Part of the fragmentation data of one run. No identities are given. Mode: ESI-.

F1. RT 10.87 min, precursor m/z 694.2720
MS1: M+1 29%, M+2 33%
329.287=100.0

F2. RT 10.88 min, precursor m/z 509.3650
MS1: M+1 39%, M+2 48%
363.192=92.3;433.263=100.0

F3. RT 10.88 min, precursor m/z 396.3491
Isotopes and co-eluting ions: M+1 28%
336.326=100.0

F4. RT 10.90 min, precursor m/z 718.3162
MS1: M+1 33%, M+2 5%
312.291=100.0;313.294=21.3;716.592=4.4

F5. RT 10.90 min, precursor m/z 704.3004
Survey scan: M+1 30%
126.906=12.9;208.977=8.0;256.262=12.2;281.247=9.9;
312.295=61.1;312.309=8.7;313.298=9.9;492.061=9.2;
641.570=25.5;642.578=100.0;643.576=53.8;644.580=20.9

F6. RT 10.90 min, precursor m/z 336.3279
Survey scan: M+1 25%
336.329=100.0

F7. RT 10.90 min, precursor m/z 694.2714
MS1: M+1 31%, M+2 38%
126.905=93.9;257.270=100.0;677.459=89.8

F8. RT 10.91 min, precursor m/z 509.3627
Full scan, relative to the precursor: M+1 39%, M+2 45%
255.232=58.2;271.230=43.9;363.186=100.0

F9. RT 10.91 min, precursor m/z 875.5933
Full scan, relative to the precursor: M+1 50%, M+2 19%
875.591=100.0

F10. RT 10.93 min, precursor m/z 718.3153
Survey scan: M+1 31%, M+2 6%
312.292=100.0;313.294=19.1;716.603=5.7

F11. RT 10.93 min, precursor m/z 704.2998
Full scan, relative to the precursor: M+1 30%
126.906=7.1;256.265=16.2;312.291=39.3;409.010=8.5;
641.569=16.6;642.579=100.0;643.580=33.2;644.579=15.0;
702.541=6.9

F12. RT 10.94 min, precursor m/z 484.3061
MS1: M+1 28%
312.285=100.0

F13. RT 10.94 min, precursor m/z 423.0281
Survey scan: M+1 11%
365.157=100.0

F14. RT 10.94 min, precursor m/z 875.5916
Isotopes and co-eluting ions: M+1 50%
126.905=61.5;875.597=100.0

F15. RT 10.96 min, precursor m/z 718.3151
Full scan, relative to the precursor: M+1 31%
312.291=100.0;313.294=18.1

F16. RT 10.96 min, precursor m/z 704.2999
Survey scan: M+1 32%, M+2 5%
141.016=8.4;312.292=59.5;313.297=6.7;407.240=6.5;
641.574=15.5;642.576=100.0;643.574=51.9;644.581=22.4

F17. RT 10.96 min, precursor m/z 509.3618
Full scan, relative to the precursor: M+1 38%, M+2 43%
363.186=100.0

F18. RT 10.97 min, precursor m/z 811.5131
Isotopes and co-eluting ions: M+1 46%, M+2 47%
126.905=27.1;161.102=10.2;255.232=10.0;322.111=7.3;
611.326=10.2;811.511=100.0

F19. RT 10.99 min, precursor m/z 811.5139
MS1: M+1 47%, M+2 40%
126.905=10.3;255.233=10.9;811.511=100.0

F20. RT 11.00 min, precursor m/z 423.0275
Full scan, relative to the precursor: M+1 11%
365.289=100.0

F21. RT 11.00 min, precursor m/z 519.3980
473.384=100.0;474.390=55.8;475.385=7.9

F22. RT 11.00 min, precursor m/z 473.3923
219.089=16.5;387.275=8.3;457.359=7.2;473.387=100.0

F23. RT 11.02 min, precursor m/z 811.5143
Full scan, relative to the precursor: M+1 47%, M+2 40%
126.904=10.5;161.099=6.0;227.198=5.9;330.285=7.1;
331.284=5.4;612.326=5.2;811.516=100.0

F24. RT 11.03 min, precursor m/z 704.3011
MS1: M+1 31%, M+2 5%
312.291=45.8;313.295=26.6;641.576=19.8;642.576=100.0;
643.575=41.9;644.581=16.8;655.615=8.0;702.543=8.4

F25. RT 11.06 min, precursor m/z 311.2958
264.259=9.9;311.297=100.0

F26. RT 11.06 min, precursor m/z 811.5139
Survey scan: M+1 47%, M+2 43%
126.905=34.3;233.162=6.4;255.232=10.5;811.515=100.0

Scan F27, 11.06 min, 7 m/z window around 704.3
312.289=17.5;313.296=11.1;409.012=12.9;410.020=5.9;
641.575=100.0;642.577=60.3;643.576=37.0;644.579=10.8;
645.581=5.6;655.605=12.5;656.609=4.7;701.593=27.4;
702.540=5.5;702.585=11.3;702.602=16.7;703.541=4.1;
703.592=16.0;703.618=4.4;704.302=28.1;704.589=8.7;
705.305=9.6;705.580=5.4;706.309=4.0;1020.611=4.0;
1038.051=4.3;1136.490=5.5;1454.402=4.0

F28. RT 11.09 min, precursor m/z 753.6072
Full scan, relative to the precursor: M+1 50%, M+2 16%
255.229=43.9;281.247=41.4;593.320=21.1;701.545=13.9;
708.645=21.4;753.610=100.0

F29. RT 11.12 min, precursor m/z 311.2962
264.267=6.3;311.296=100.0

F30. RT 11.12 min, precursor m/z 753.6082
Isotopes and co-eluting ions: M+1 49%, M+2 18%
112.986=10.0;126.904=11.7;253.095=15.8;255.233=27.0;
281.250=48.7;491.324=13.6;708.658=14.6;753.607=100.0

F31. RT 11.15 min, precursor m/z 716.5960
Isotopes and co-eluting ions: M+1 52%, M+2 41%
312.291=100.0;313.297=5.1;578.268=7.8;654.608=6.5;
655.607=6.6;680.619=39.7;681.624=10.8;716.597=43.7

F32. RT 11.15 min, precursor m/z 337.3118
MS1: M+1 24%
337.311=100.0

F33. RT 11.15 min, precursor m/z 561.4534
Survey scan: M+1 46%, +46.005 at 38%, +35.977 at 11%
247.169=100.0

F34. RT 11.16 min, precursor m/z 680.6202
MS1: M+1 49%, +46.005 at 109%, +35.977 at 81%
126.905=54.0;680.619=100.0

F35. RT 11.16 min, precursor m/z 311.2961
227.178=15.1;311.297=100.0

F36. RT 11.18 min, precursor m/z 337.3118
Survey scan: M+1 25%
295.691=6.2;337.312=100.0

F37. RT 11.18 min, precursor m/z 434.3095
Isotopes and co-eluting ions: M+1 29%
337.311=100.0

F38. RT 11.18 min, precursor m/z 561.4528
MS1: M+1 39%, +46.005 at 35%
247.170=52.6;248.175=52.6;255.232=84.5;291.162=80.4;
504.384=51.6;561.448=100.0

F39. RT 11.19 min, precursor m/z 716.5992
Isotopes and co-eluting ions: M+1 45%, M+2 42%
312.290=100.0;313.295=7.0;654.605=17.0;655.609=9.5;
671.615=5.1;680.619=28.5;681.626=6.8;682.627=4.6;
716.596=74.5

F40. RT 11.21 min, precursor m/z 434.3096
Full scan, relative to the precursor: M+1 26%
312.288=58.7;337.312=100.0;338.313=85.7

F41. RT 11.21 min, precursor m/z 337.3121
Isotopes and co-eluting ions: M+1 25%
301.167=9.8;337.312=100.0

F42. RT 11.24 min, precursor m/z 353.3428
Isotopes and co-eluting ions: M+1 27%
353.342=100.0

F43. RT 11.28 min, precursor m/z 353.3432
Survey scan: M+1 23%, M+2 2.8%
353.344=100.0

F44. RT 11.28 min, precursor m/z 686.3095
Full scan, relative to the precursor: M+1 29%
312.293=25.6;354.340=24.6;354.353=19.0;641.575=100.0;
642.580=45.6

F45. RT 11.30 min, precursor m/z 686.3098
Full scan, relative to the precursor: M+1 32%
312.279=19.6;312.289=22.2;353.342=23.0;354.352=19.3;
641.572=100.0;642.575=27.8

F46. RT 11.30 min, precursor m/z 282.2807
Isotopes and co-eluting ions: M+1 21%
282.278=100.0

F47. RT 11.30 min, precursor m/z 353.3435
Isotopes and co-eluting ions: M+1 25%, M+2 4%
209.157=3.7;353.344=100.0

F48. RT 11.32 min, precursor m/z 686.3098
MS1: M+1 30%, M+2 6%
312.287=31.6;354.347=24.3;391.026=25.4;641.578=100.0;
642.580=46.9

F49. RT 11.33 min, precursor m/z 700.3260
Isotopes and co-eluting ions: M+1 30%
312.292=46.1;313.295=9.7;496.279=9.9;641.573=100.0;
642.582=21.2;654.606=26.3;655.558=8.4;655.610=12.4

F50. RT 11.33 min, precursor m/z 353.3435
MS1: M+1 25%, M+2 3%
226.794=4.5;353.343=100.0

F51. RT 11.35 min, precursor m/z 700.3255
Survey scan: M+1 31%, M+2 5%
264.989=16.6;312.292=100.0;456.275=20.1;476.272=15.1;
496.285=22.4;516.291=15.1;540.277=22.8;641.443=15.1;
641.574=95.4;642.574=36.3;654.607=36.3;655.588=17.4

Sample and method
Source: Asparagopsis taxiformis
Mass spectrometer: Bruker timsTOF
Sampling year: 2023
Material: gametophyte thalli
Time: Winter
Run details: chromatography: Reversed phase; Phenomenex Kinetex C18 (50 x 2.1mm,1.7um); fractiontype: I'
Data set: Seasonal Signatures in Asparagopsis taxiformis (Rhodophyta) Holobiont: Linking Epiphytic Microbial Communities, Metabolite Profiles, and Bioactivity
Repository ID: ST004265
